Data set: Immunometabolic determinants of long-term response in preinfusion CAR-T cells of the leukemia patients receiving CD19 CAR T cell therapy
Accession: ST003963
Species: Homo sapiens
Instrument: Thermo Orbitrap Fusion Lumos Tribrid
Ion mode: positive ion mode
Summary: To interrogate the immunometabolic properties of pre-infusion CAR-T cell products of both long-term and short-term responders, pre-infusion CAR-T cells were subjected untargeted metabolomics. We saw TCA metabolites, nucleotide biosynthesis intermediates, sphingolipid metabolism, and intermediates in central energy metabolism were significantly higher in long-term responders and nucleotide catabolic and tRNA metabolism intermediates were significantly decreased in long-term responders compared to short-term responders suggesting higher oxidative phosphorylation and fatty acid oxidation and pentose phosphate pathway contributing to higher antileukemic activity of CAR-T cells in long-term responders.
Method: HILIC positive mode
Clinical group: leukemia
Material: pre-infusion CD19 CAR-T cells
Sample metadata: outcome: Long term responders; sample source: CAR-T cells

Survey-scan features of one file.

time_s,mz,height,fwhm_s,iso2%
367,97.0760,3.9e5,8,-
367,200.9967,3.5e5,17,-
367,228.0198,3.1e5,25,-
367,287.0397,1.8e5,13,-
367,200.0231,1.6e5,9,-
367,310.1682,1.1e5,27,-
367,199.0012,8.2e5,17,-
367,176.0918,3.3e5,9,-
367,157.9746,1.8e5,10,-
367,342.1520,1.2e5,5,-
368,87.0553,4.2e5,21,-
368,95.0603,3.7e5,9,-
368,96.0443,3.4e5,4,-
368,104.0706,3.2e5,13,-
368,158.0125,2.3e5,17,-
368,165.0511,1.4e5,19,-
369,159.1128,1.2e6,35,-
369,115.0865,8.3e5,5,-
369,181.0285,6.7e5,18,-
369,129.1022,4.8e5,42,-
369,99.0552,2.7e5,36,-
369,139.9878,2.3e5,25,-
369,114.0661,2.0e5,82,-
370,130.1590,8.0e5,5,-
370,218.1387,6.9e5,10,-
370,189.1450,4.1e5,8,-
370,176.1394,2.7e5,9,-
370,187.1442,1.9e5,8,-
370,211.0123,1.8e5,7,-
370,80.1309,1.8e5,17,-
370,189.0305,1.8e5,6,-
370,180.9785,1.1e5,12,-
371,122.0964,7.9e5,8,-
371,83.0603,7.2e5,14,-
371,167.0486,5.5e5,6,-
371,97.0760,5.3e5,3,-
371,125.1073,3.1e5,28,-
371,162.9070,2.9e5,24,-
371,111.0552,2.5e5,19,-
371,392.2462,1.9e5,19,-
371,126.0549,1.7e5,121,-
371,211.1269,1.1e5,8,-
372,322.0550,1.3e5,16,-
373,101.1073,2.5e5,89,-
373,87.0917,6.0e5,22,-
373,97.0760,3.7e5,2,-
374,127.0866,3.5e5,24,-
375,244.9541,1.4e5,4,-
376,186.9954,7.4e5,5,-
376,268.9984,3.7e5,4,-
376,80.9478,3.1e5,19,-
376,176.0658,1.7e5,8,-
376,107.9668,1.7e5,10,-
376,164.9300,1.1e5,21,-
376,302.9396,1.1e5,2,-
377,246.9635,3.0e5,3,-
377,124.0868,2.9e5,2,-
377,133.9824,2.3e5,11,-
377,328.0630,3.7e5,17,-
377,95.0603,3.3e5,19,-
377,521.0358,3.3e5,3,-
377,499.0539,2.9e5,3,-
377,201.1234,2.7e5,139,-
377,273.9824,2.7e5,3,-
377,111.0552,2.4e5,18,-
377,412.9792,2.0e5,3,-
377,328.9227,1.8e5,3,-
377,252.0006,1.5e5,2,-
377,224.9816,1.4e5,3,-
377,288.9301,1.2e5,4,-
377,439.9980,1.1e5,3,-
377,223.1078,1.1e5,12,-
377,308.9639,1.0e5,3,-
378,96.0443,3.6e5,6,-
378,88.0505,3.1e5,5,-
378,113.0709,2.9e5,80,-
378,182.9969,1.2e5,5,-
378,124.0869,7.3e5,3,-
378,85.0760,2.2e5,7,-
378,166.0166,1.2e5,5,-
378,112.0869,1.1e5,6,-
379,551.0622,1.5e5,6,-
379,529.0802,1.5e5,5,-
379,341.0829,1.3e6,5,-
379,82.9448,1.2e5,19,-
380,97.0760,4.1e5,7,-
380,127.0866,3.7e5,22,-
380,81.0447,3.7e5,47,-
380,330.0980,1.5e5,6,-
380,155.0815,1.4e5,65,-
380,443.0054,1.2e5,7,-
380,318.9566,1.1e5,5,-
380,359.1245,1.1e6,9,-
380,115.0865,8.9e5,47,-
380,86.0964,5.8e5,8,-
380,152.0706,2.6e5,14,-
380,187.2251,1.2e5,21,-
380,316.0825,1.2e5,11,-
380,329.1573,1.1e5,10,-
381,393.0912,9.1e5,4,-
381,140.0681,9.0e5,8,-
381,205.0682,7.6e5,6,-
381,415.0731,7.3e5,4,-
381,100.0869,6.7e5,9,-
381,170.0811,6.2e5,11,-
381,430.1616,5.2e5,9,-
381,196.0459,4.1e5,4,-
381,210.0737,3.6e5,4,-
381,386.1242,3.0e5,9,-
381,288.0875,3.0e5,7,-
381,100.0756,2.4e5,45,-
381,429.0680,1.9e5,4,-
381,324.1837,1.6e5,27,-
381,457.1613,1.5e5,7,-
381,348.1239,1.4e5,3,-
381,370.1058,1.4e5,4,-
381,220.1809,1.4e5,3,-
381,589.1323,1.4e5,4,-
381,501.1985,1.4e5,6,-
381,142.9481,1.4e5,26,-
381,278.9869,1.3e5,7,-
381,304.0089,1.3e5,9,-
381,366.0084,1.2e5,3,-
381,473.0316,1.2e5,4,-
381,251.9697,1.1e5,7,-
381,145.1084,1.1e5,5,-
381,213.0232,1.1e5,5,-
381,144.0478,5.8e5,3,-
381,232.0558,4.8e5,10,-
381,384.1337,3.4e5,4,-
381,559.1064,1.7e5,5,-
381,581.0884,1.5e5,5,-
381,379.1283,1.4e5,5,-
381,255.0080,1.1e5,5,-
382,363.0648,1.2e6,6,-
382,385.0467,7.9e5,6,-
382,214.0451,5.7e5,10,-
382,406.1156,5.3e5,5,-
382,428.0976,4.2e5,6,-
382,276.9898,4.1e5,9,-
382,106.0862,3.6e5,8,-
382,398.0712,2.7e5,7,-
382,290.0144,2.3e5,10,-
382,282.0268,1.6e5,5,-
382,414.1348,1.4e5,5,-
382,268.0323,1.2e5,10,-
383,140.1182,3.9e5,4,-
383,112.0617,2.0e5,8,-
383,376.0892,1.4e5,9,-
383,217.1047,2.3e5,21,-
383,176.0658,1.2e5,4,-
384,301.0343,1.6e5,7,-
384,186.9955,1.2e6,6,-
385,268.9985,6.2e5,5,11
385,96.0443,3.1e5,3,-
387,87.0916,5.6e5,14,-
387,262.9816,1.6e5,5,-
387,314.0588,1.4e5,5,-
387,181.0285,4.4e5,7,-
387,317.0333,1.7e5,8,-
387,158.0124,1.6e5,7,-
387,180.9786,1.5e5,6,-
387,441.1221,1.3e5,9,-
387,157.9746,1.3e5,8,-
387,331.9808,1.2e5,6,-
387,419.1402,1.1e5,8,-
388,199.0012,7.2e5,7,34
388,140.0018,5.8e5,7,-
388,97.0760,3.5e5,5,-
388,96.0443,3.3e5,4,-
388,139.9878,1.3e5,9,-
388,165.0509,1.1e5,8,-
388,194.1176,1.2e5,15,-
389,83.0603,6.4e5,9,-
389,248.0297,2.1e5,3,-
389,167.0484,1.8e5,8,-
389,235.0052,1.2e5,2,-
389,84.9112,1.1e5,3,-
389,96.9217,1.0e5,3,-
390,202.9693,3.1e5,3,-
390,250.9791,2.4e5,3,-
390,213.0232,2.3e5,3,-
390,284.9725,1.9e5,3,-
390,220.9528,1.4e5,2,-
390,300.9465,8.2e5,3,-
390,233.0788,2.7e5,9,-
390,120.9662,1.8e5,5,-
390,346.0065,1.7e5,2,-
390,160.9013,1.5e5,3,-
390,348.9562,1.1e5,2,-
390,296.9280,1.1e5,5,-
391,228.9973,8.9e5,6,-
391,266.9530,8.0e5,5,-
391,264.0036,7.4e5,6,18
391,375.0984,6.5e5,3,-
391,361.9806,5.0e5,6,-
391,198.9708,4.3e5,5,-
391,398.9233,3.9e5,3,-
391,236.9265,3.8e5,4,-
391,446.1356,3.7e5,3,-
391,294.9296,3.3e5,5,-
391,312.9024,2.8e5,8,-
391,139.9146,2.6e5,10,-
391,292.8759,2.6e5,3,-
391,232.8110,2.2e5,5,-
391,268.9512,2.1e5,5,-
391,459.9577,1.7e5,6,-
391,294.8734,1.4e5,6,-
391,194.8550,1.4e5,4,-
391,345.1310,1.4e5,6,-
391,365.9205,1.3e5,6,-
391,304.0614,1.3e5,6,-
391,302.9445,1.2e5,3,-
391,250.8843,1.1e5,5,-
391,245.9931,1.1e5,5,-
391,238.9249,1.0e5,3,-
392,176.8754,1.1e6,6,-
392,137.9433,1.0e6,2,-
392,364.9300,4.6e5,5,-
392,392.9065,3.6e5,6,-
392,94.9295,3.0e5,9,-
392,240.1725,2.7e5,6,-
392,372.8293,2.6e5,5,-
392,212.8519,2.4e5,6,-
392,496.9005,2.2e5,6,-
392,402.0980,2.0e5,4,-
392,462.9070,1.8e5,5,-
392,386.8169,1.7e5,4,-
392,335.8687,1.6e5,5,-
392,366.9278,1.6e5,5,-
392,243.0015,1.5e5,6,-
392,594.8775,1.3e5,6,-
392,369.9149,1.3e5,7,-
392,230.9955,1.3e5,5,-
392,314.8984,1.3e5,7,-
392,210.8728,2.0e5,5,-
392,166.9507,1.7e5,5,-
393,238.9134,1.2e6,4,-
393,114.8928,7.2e5,5,-
393,178.2831,4.7e5,2,-
393,290.8838,3.2e5,5,-
393,220.9016,2.4e5,4,-
393,79.9897,2.0e5,5,-
393,122.9245,1.2e5,4,-
393,192.9664,1.0e5,5,-
393,630.8219,9.4e5,2,7
393,532.8449,9.4e5,4,-
393,318.8787,7.6e5,4,-
393,434.8678,7.3e5,4,-
393,504.8038,5.4e5,4,-
393,708.8280,5.3e5,4,-
393,406.8270,5.0e5,4,-
393,140.9363,4.5e5,4,-
393,506.8015,4.3e5,4,-
393,602.7811,3.8e5,4,-
393,237.8916,3.4e5,6,-
393,312.8454,3.1e5,4,-
393,728.7989,3.1e5,3,-
393,408.8246,3.0e5,4,-
393,604.7792,3.0e5,4,-
393,165.9303,2.5e5,5,-
393,710.8262,2.4e5,4,-
393,178.8736,2.3e5,7,-
393,484.7941,2.2e5,2,-
393,433.8456,2.1e5,4,-
393,225.9702,1.8e5,5,-
393,320.8770,1.8e5,4,-
393,514.8328,1.7e5,3,-
393,83.2228,1.7e5,4,-
393,320.9165,1.6e5,5,-
393,83.2244,1.6e5,3,-
393,470.8062,1.5e5,4,-
393,410.8791,1.5e5,5,-
393,700.7588,1.4e5,3,-
393,152.9352,1.4e5,5,-
393,531.8243,1.4e5,4,-
393,516.8710,1.3e5,4,-
393,508.7995,1.2e5,4,-
393,560.8833,1.2e5,4,-
393,374.8274,1.2e5,4,-
393,319.9220,1.2e5,5,-
393,363.9789,1.2e5,6,-
393,702.7561,1.2e5,3,-
393,288.8399,1.1e5,4,-
393,116.8908,1.1e5,6,-
393,614.8488,1.1e5,4,-
393,212.8701,1.1e5,4,-
393,194.9457,1.1e5,5,-
393,164.9351,1.0e5,5,-
394,178.2860,2.7e5,5,-
395,330.7879,1.2e5,6,-
395,242.0789,1.1e5,5,-
396,195.0531,1.5e5,8,-
397,202.9692,2.0e5,5,-
398,83.0603,6.4e5,5,-
398,157.0972,4.0e5,7,-
398,203.2230,1.6e5,10,-
398,119.0896,1.0e5,18,-
399,248.0296,1.4e5,9,-
399,106.0862,1.2e5,12,-
400,98.0712,3.0e5,7,-
401,87.0916,5.1e5,5,-
401,90.0913,3.9e5,41,-
401,97.0760,3.5e5,9,-
401,95.0603,2.9e5,7,-
401,157.9746,1.5e5,13,-
401,139.9878,1.3e5,13,-
401,162.0761,1.1e5,6,-
402,199.0012,7.2e5,13,-
402,83.0603,6.1e5,5,-
402,129.1022,3.7e5,10,-
402,137.0650,2.6e5,43,-
403,200.9967,2.9e5,12,-
404,122.0812,4.1e5,7,-
404,96.0443,3.7e5,5,-
404,158.0124,1.6e5,14,-
405,165.0509,1.1e5,13,-
406,252.0197,2.6e5,18,-
406,200.0231,1.4e5,14,-
406,181.0285,4.5e5,13,-
407,90.0913,3.8e5,2,-
408,140.0018,6.4e5,13,-
408,96.0443,3.7e5,6,-
408,430.1617,2.6e5,10,-
408,228.0198,1.9e5,16,-
408,180.9785,1.5e5,10,-
408,210.9931,1.3e5,16,-
408,162.9070,1.2e5,13,-
408,537.8788,1.1e5,13,-
408,244.0729,1.1e5,6,-
409,359.1246,3.8e5,12,-
409,186.0744,3.6e5,9,-
409,242.0774,3.1e5,6,-
409,187.1442,2.4e5,5,-
409,81.0446,2.1e5,14,-
409,334.1066,2.2e5,4,-
409,329.1676,1.2e5,4,-
410,205.0682,3.3e5,6,-
410,95.0603,3.1e5,9,-
410,72.0807,2.6e5,6,-
410,317.2117,1.5e5,4,-
410,125.1303,6.1e5,5,-
410,79.1247,3.2e5,7,-
410,127.1335,1.1e5,5,-
411,129.1022,4.5e5,52,-
411,182.0813,4.2e5,6,-
411,113.0709,2.7e5,9,-
411,152.0473,1.7e5,18,-
411,136.0756,1.3e5,7,-
412,127.0865,3.3e5,17,-
412,170.0811,3.2e5,17,-
412,501.1988,1.4e5,6,-
412,386.1242,1.4e5,12,-
412,122.0964,8.6e5,28,-
412,83.0603,7.4e5,8,-
412,87.0916,5.5e5,9,-
412,90.0913,4.6e5,7,-
412,145.1336,3.2e5,62,-
412,101.1073,3.0e5,11,-
412,110.0600,2.0e5,23,-
412,538.1636,1.8e5,23,-
413,104.0706,3.7e5,36,-
413,210.0737,2.2e5,5,-
413,70.0650,1.9e5,5,-
413,248.1494,1.9e5,5,-
413,124.0869,1.1e5,21,-
413,98.0712,1.2e6,2,-
413,305.0845,9.4e5,3,-
413,130.1590,6.8e5,21,-
413,148.0039,5.6e5,3,-
413,97.0759,3.9e5,6,-
413,316.9826,3.5e5,2,-
413,225.2075,2.3e5,16,-
413,125.1074,2.1e5,19,-
413,357.0703,1.9e5,2,-
413,185.9599,1.7e5,2,-
413,264.1594,1.2e5,17,-
413,452.0812,1.2e5,2,-
413,335.0886,1.1e5,3,-
414,239.1062,7.6e5,3,-
414,261.0880,4.8e5,3,-
414,217.1047,3.2e5,4,-
414,140.0679,2.8e5,2,-
414,232.0558,2.7e5,11,-
414,214.0451,2.1e5,12,-
414,171.1037,2.1e5,3,-
414,317.0971,2.0e5,2,-
414,128.0177,1.4e5,3,-
414,107.9668,1.4e5,11,-
414,203.2198,1.3e5,16,-
414,171.9816,1.2e5,3,-
414,252.1035,5.2e5,3,-
414,242.0377,4.6e5,3,-
414,314.0588,2.2e5,2,-
415,324.0409,1.2e6,2,-
415,140.0682,8.6e5,2,-
415,251.9890,8.1e5,3,-
415,416.1097,7.9e5,2,-
415,415.9953,4.8e5,5,-
415,406.0439,4.5e5,2,-
